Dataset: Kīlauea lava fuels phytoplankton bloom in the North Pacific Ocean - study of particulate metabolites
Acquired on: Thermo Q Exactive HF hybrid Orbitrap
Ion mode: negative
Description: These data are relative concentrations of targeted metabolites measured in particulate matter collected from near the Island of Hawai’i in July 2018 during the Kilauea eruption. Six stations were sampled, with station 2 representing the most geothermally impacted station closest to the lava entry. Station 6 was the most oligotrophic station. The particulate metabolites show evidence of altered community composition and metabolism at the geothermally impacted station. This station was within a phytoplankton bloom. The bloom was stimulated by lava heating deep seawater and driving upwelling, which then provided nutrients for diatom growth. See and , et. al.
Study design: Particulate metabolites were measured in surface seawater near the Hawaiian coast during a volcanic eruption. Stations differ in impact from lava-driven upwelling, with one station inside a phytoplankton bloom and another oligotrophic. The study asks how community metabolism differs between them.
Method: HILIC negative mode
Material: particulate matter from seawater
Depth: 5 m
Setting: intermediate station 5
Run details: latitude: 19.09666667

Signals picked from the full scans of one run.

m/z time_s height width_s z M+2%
187.134 130 2.1e5 6 - -
228.160 130 1.7e5 5 - -
109.040 130 1.6e5 11 - -
82.040 130 1.0e5 8 - -
148.112 130 9.2e4 10 - -
93.033 131 3.4e5 27 - -
137.024 131 2.1e5 5 - -
138.019 131 1.9e5 8 - -
174.954 131 9.4e4 8 - -
72.992 131 9.4e4 19 - -
119.034 131 6.7e4 8 - -
129.055 132 9.6e4 24 - -
229.155 132 8.5e4 9 - -
134.864 132 4.5e4 8 - -
149.060 133 1.2e5 5 - -
183.102 133 1.1e5 9 - -
163.076 134 1.9e5 10 - -
60.974 134 1.2e5 41 - -
171.011 135 2.5e5 6 - -
181.991 135 1.5e5 5 - -
227.729 135 1.4e5 41 - -
151.039 135 9.1e4 12 - -
265.148 135 8.3e4 53 - -
60.967 136 1.2e5 17 - -
199.097 136 9.3e4 12 - -
239.107 136 4.8e4 7 - -
127.050 137 3.1e5 4 - -
225.161 137 2.5e5 5 - -
61.003 137 2.2e5 16 - -
61.017 137 1.8e5 10 - -
191.056 138 3.4e5 4 - -
157.086 138 2.2e5 12 - -
201.076 138 1.3e5 5 - -
169.086 138 1.0e5 5 - -
187.061 138 6.9e4 4 - -
227.093 138 6.5e4 6 - -
135.044 139 2.9e5 4 - -
143.070 139 1.2e5 9 - -
61.011 139 1.1e5 11 - -
60.975 139 1.1e5 25 - -
140.071 139 8.7e4 10 - -
171.066 139 6.7e4 8 - -
187.097 139 6.2e4 7 - -
447.109 139 1.8e5 5 - -
115.039 139 1.7e5 4 - -
309.102 139 1.6e5 6 - -
265.158 139 1.5e5 5 - -
159.102 139 1.2e5 7 - -
157.050 139 7.7e4 14 - -
226.108 140 1.1e5 11 - -
136.891 140 8.8e4 16 - -
61.027 141 2.1e5 33 - -
280.265 141 9.9e4 16 - -
102.055 142 1.1e5 49 - -
125.899 142 8.9e4 26 - -
60.947 143 1.4e5 23 - -
132.983 143 7.0e4 13 - -
90.970 144 2.6e5 21 - -
61.028 144 1.1e5 4 - -
348.870 144 6.8e4 7 - -
239.113 144 6.4e4 29 - -
128.034 144 5.2e4 8 - -
155.946 145 1.3e5 21 - -
212.132 145 5.8e4 7 - -
268.071 147 1.3e5 46 - -
286.912 147 9.0e4 27 - -
140.965 147 8.1e4 12 - -
61.008 149 1.5e5 43 - -
98.024 149 8.8e4 11 - -
157.012 149 7.8e4 13 - -
250.145 150 7.0e4 43 - -
281.249 150 6.0e4 10 - -
310.903 151 7.1e4 13 - -
134.864 151 6.7e4 10 - -
191.056 151 6.6e4 5 - -
60.869 153 3.2e5 11 - -
292.892 153 1.3e5 13 - -
148.112 153 1.2e5 8 - -
212.937 153 8.4e4 14 - -
411.090 153 7.9e4 7 - -
258.099 153 1.1e5 23 - -
96.969 153 9.2e4 32 - -
214.080 156 3.3e5 78 - -
61.016 156 1.6e5 11 - -
256.086 156 1.2e5 81 - -
164.035 157 1.3e5 34 - -
99.044 157 4.2e4 7 - -
310.902 158 8.8e4 7 - -
239.113 158 7.9e4 12 - -
346.872 159 1.5e5 16 - -
281.249 159 8.6e4 8 - -
226.072 159 5.6e4 5 - -
61.027 160 1.7e5 25 - -
235.954 160 1.2e5 33 - -
60.975 160 1.1e5 20 - -
206.163 160 6.9e4 6 - -
123.901 161 2.7e5 53 - -
61.036 161 1.5e5 18 - -
348.870 161 1.4e5 28 - -
156.943 162 1.1e5 75 - -
562.875 163 1.1e5 67 - -
206.046 163 1.1e5 76 - -
72.992 163 9.4e4 8 - -
211.282 164 9.5e4 17 - -
129.091 164 6.6e4 8 - -
169.833 165 1.4e5 12 - -
61.006 165 1.1e5 26 - -
325.185 165 7.7e4 15 - -
355.098 165 5.7e4 7 - -
132.867 166 1.3e5 9 - -
61.011 166 1.3e5 17 - -
60.974 166 1.2e5 36 - -
109.040 166 1.2e5 11 - -
196.903 166 9.4e4 39 - -
98.024 166 7.9e4 21 - -
88.003 166 7.2e4 9 - -
87.008 168 6.6e4 15 - -
238.109 169 9.4e4 33 - -
84.008 169 8.6e4 49 - -
233.154 169 8.5e4 9 - -
312.171 170 9.4e4 36 - -
246.057 171 1.2e5 78 - -
214.081 172 3.0e5 10 - -
411.090 172 8.8e4 8 - -
199.170 173 1.2e5 38 - -
60.977 173 1.2e5 17 - -
112.998 173 1.0e5 35 - -
426.839 173 8.2e4 22 - -
72.992 173 7.2e4 14 - -
152.034 173 6.7e4 7 - -
61.011 174 1.1e5 9 - -
101.023 174 7.5e4 10 - -
125.899 176 1.2e5 36 - -
281.249 176 5.8e4 14 - -
117.091 177 9.6e4 23 - -
186.113 178 1.2e5 20 - -
338.909 179 7.5e4 12 - -
196.903 179 6.6e4 8 - -
98.955 180 1.3e5 10 - -
298.957 180 8.7e4 7 - -
125.035 181 2.0e5 18 - -
167.836 181 8.9e4 9 - -
136.891 181 7.0e4 12 - -
171.831 181 4.4e4 10 - -
60.947 182 1.8e5 34 - -
61.036 182 1.7e5 12 - -
61.016 182 1.7e5 8 - -
79.956 182 1.4e5 25 - -
76.990 182 6.5e4 9 - -
117.018 183 6.6e4 11 - -
121.028 184 3.1e5 46 - -
60.976 184 1.2e5 13 - -
325.185 184 8.7e4 6 - -
60.967 185 1.3e5 17 - -
227.726 185 1.1e5 24 - -
105.935 185 5.7e4 8 - -
115.039 186 8.9e4 23 - -
60.869 188 2.4e5 8 - -
61.011 188 1.1e5 12 - -
209.045 189 1.8e5 12 - -
250.145 189 7.6e4 12 - -
127.003 189 7.1e4 8 - -
140.009 190 2.6e5 18 - -
560.877 190 2.4e5 54 - -
293.176 190 2.0e5 21 - -
137.027 190 5.6e4 6 - -
61.010 192 1.4e5 24 - -
227.722 192 1.3e5 32 - -
61.017 193 2.0e5 7 - -
212.937 193 6.5e4 16 - -
92.024 195 6.5e4 7 - -
196.903 195 6.4e4 8 - -
152.034 195 6.0e4 10 - -
118.926 196 9.9e4 19 - -
141.001 197 2.1e5 74 - -
182.012 197 1.6e5 27 - -
82.040 197 1.1e5 7 - -
222.970 197 8.4e4 12 - -
82.029 197 7.7e4 7 - -
186.037 197 6.5e4 4 - -
83.024 197 3.0e5 13 - -
211.281 197 9.2e4 21 - -
61.027 198 2.0e5 11 - -
283.629 198 9.6e4 207 - -
117.091 198 6.8e4 6 - -
98.024 200 1.1e5 12 - -
128.034 200 6.4e4 8 - -
61.017 201 1.9e5 6 - -
60.967 201 1.1e5 20 - -
115.039 202 8.6e4 18 - -
61.027 203 1.7e5 7 - -
117.018 203 6.2e4 12 - -
60.957 204 1.2e5 6 - -
357.062 204 1.2e5 24 - -
196.903 204 7.6e4 15 - -
222.970 204 6.2e4 7 - -
249.098 205 1.2e5 78 - -
235.954 205 1.1e5 33 - -
154.992 205 1.0e5 15 - -
148.112 205 9.5e4 41 - -
250.145 205 7.8e4 9 - -
126.904 206 2.1e5 13 - -
157.012 206 7.1e4 10 - -
239.113 206 6.8e4 24 - -
60.957 207 2.0e5 32 - -
156.996 208 9.3e4 23 - -
129.055 208 7.9e4 8 - -
168.999 208 7.5e4 10 - -
325.185 209 1.1e5 19 - -
233.154 210 8.0e4 7 - -
133.991 211 2.5e5 14 - -
281.248 211 8.2e4 8 - -
214.080 212 3.4e5 21 - -
366.036 212 1.0e5 111 - -
192.911 212 9.6e4 41 - -
212.873 212 9.6e4 21 - -
61.007 212 9.3e4 8 - -
64.000 213 8.2e4 9 - -
206.046 214 1.2e5 20 - -
60.975 214 1.0e5 30 - -
61.036 216 1.3e5 19 - -
60.869 218 3.4e5 4 - -
148.112 218 7.8e4 22 - -
107.035 219 2.5e5 3 - -
227.718 219 1.4e5 49 - -
325.185 219 9.3e4 19 - -
141.074 221 2.2e5 9 - -
61.009 221 8.6e4 11 - -
61.006 223 1.3e5 38 - -
136.990 224 1.1e5 8 - -
186.113 224 1.0e5 30 - -
72.992 224 9.1e4 4 - -
60.869 225 2.9e5 8 - -
107.035 225 2.1e5 4 - -
118.926 225 9.8e4 31 - -
281.249 225 7.7e4 19 - -
239.113 225 6.9e4 30 - -
93.045 226 1.8e5 29 - -
60.976 226 1.1e5 36 - -
238.128 226 2.2e5 135 - -
473.283 226 1.2e5 16 - -
117.018 226 7.1e4 15 - -
137.035 227 2.8e5 14 - -
221.082 227 2.7e5 5 - -
60.978 228 9.8e4 10 - -
286.912 228 9.0e4 22 - -
61.027 229 1.7e5 37 - -
246.058 230 7.3e4 24 - -
60.973 231 1.5e5 76 - -
381.205 231 5.3e4 8 - -
273.884 232 4.6e4 8 - -
168.049 233 2.5e5 263 - -
60.974 234 1.1e5 10 - -
129.091 235 6.8e4 7 - -
60.979 236 9.9e4 14 - -
72.992 237 8.0e4 8 - -
98.024 238 7.8e4 8 - -
74.993 239 2.8e5 102 - -
325.185 241 9.8e4 9 - -
116.933 242 7.2e4 7 - -
137.027 242 6.5e4 27 - -
61.002 242 2.2e5 7 - -
61.009 242 1.2e5 43 - -
277.010 242 1.1e5 20 - -
118.926 243 8.3e4 19 - -
222.970 243 7.4e4 16 - -
124.990 243 5.5e4 6 - -
60.959 244 8.5e4 11 - -
212.937 244 7.8e4 14 - -
112.970 246 8.7e4 8 - -
95.951 246 6.1e4 8 - -
284.268 248 3.0e5 228 - -
61.010 248 1.3e5 20 - -
117.091 248 6.3e4 12 - -
196.903 249 5.3e4 7 - -
214.080 250 2.9e5 27 - -
211.281 250 8.8e4 8 - -
84.008 250 8.8e4 60 - -
212.873 250 7.9e4 7 - -
239.113 250 6.1e4 21 - -
98.024 251 8.5e4 43 - -
60.976 252 1.2e5 18 - -
381.204 252 7.4e4 14 - -
233.154 252 6.2e4 11 - -
280.265 253 1.7e5 6 - -
107.035 254 1.6e5 9 - -
325.185 254 9.1e4 35 - -
60.974 256 8.3e4 14 - -
206.163 257 6.9e4 14 - -
61.027 258 1.6e5 8 - -
60.967 258 9.4e4 12 - -
238.109 258 9.2e4 37 - -
156.996 258 7.6e4 24 - -
61.027 260 1.9e5 18 - -
61.036 261 1.3e5 8 - -
72.992 261 7.1e4 9 - -
129.055 261 4.7e4 7 - -
355.099 263 6.4e4 20 - -
227.201 264 1.3e5 37 - -
129.091 264 6.7e4 8 - -
222.970 265 7.8e4 8 - -
94.029 266 8.3e4 8 - -
265.148 267 1.2e5 39 - -
87.008 267 1.1e5 44 - -
60.979 267 9.0e4 9 - -
139.031 268 1.1e5 20 - -
117.018 268 6.0e4 11 - -
61.017 269 2.0e5 6 - -
60.966 269 1.2e5 5 - -
124.990 269 1.1e5 18 - -
137.027 269 9.7e4 19 - -
311.169 269 9.4e4 103 - -
156.943 270 1.1e5 45 - -
286.912 270 1.1e5 35 - -
140.010 271 1.4e5 7 - -
363.127 271 1.1e5 12 - -
211.282 272 8.3e4 26 - -
233.154 272 7.8e4 5 - -
213.012 272 6.8e4 9 - -
196.903 274 6.2e4 12 - -
426.839 274 2.4e5 13 - -
205.867 274 2.1e5 13 - -
157.012 274 5.6e4 6 - -
348.870 275 1.3e5 32 - -
212.834 275 1.0e5 17 - -
169.833 275 9.3e4 19 - -
239.113 275 5.7e4 10 - -
123.901 276 3.3e5 23 - -
203.869 276 2.0e5 16 - -
61.008 276 1.1e5 63 - -
61.005 276 9.7e4 9 - -
562.875 277 1.7e5 16 - -
125.899 277 1.4e5 16 - -
214.833 277 1.3e5 16 - -
106.980 277 8.6e4 14 - -
428.837 278 2.1e5 15 - -
346.872 278 1.7e5 19 - -
473.283 278 1.0e5 96 - -
128.034 278 8.4e4 8 - -
107.933 278 5.4e4 9 - -
246.057 279 9.4e4 12 - -
171.831 279 5.3e4 7 - -
256.086 281 1.2e5 101 - -
118.926 281 9.7e4 35 - -
381.204 281 7.7e4 16 - -
226.108 281 6.6e4 7 - -
411.090 282 1.6e5 25 - -
60.973 282 1.2e5 48 - -
60.957 283 1.9e5 59 - -
60.947 283 1.7e5 46 - -
132.867 283 1.3e5 21 - -
61.036 283 1.2e5 23 - -
199.170 283 1.2e5 89 - -
212.873 283 8.3e4 7 - -
60.967 284 1.4e5 12 - -
210.932 284 1.2e5 49 - -
61.008 284 1.1e5 28 - -
61.010 285 1.3e5 16 - -
292.892 286 1.8e5 52 - -
60.974 286 1.2e5 52 - -
194.076 287 1.7e5 21 - -
313.932 287 6.4e4 21 - -
61.017 287 1.8e5 12 - -
137.940 287 1.1e5 93 - -
64.000 288 9.1e4 24 - -
124.990 289 1.0e5 19 - -
112.998 289 9.0e4 45 - -
249.098 290 8.6e4 20 - -
83.024 291 3.1e5 9 - -
107.035 291 2.1e5 8 - -
174.954 291 1.6e5 35 - -
109.040 291 1.4e5 7 - -
173.957 292 1.9e5 35 - -
232.925 294 3.1e5 49 - -
357.062 294 1.1e5 28 - -
61.017 294 1.1e5 8 - -
156.996 294 6.3e4 8 - -
123.901 295 2.3e5 7 - -
61.003 295 2.3e5 6 - -
250.145 295 7.7e4 10 - -
214.833 295 7.4e4 7 - -
214.080 296 2.9e5 150 - -
61.027 297 1.3e5 9 - -
134.864 297 6.0e4 8 - -
310.902 298 1.2e5 49 - -
164.035 299 1.0e5 35 - -
185.003 299 7.9e4 7 - -
222.970 299 5.8e4 8 - -
196.903 299 5.3e4 7 - -
61.036 300 1.4e5 11 - -
117.091 300 6.6e4 6 - -
224.803 301 2.2e5 14 - -
256.086 301 1.1e5 70 - -
217.836 302 2.3e5 12 - -
226.801 302 1.5e5 7 - -
443.644 303 1.7e5 9 - -
188.905 303 1.6e5 10 - -
60.967 303 1.3e5 5 - -
61.017 303 9.2e4 8 - -
212.873 303 7.0e4 11 - -
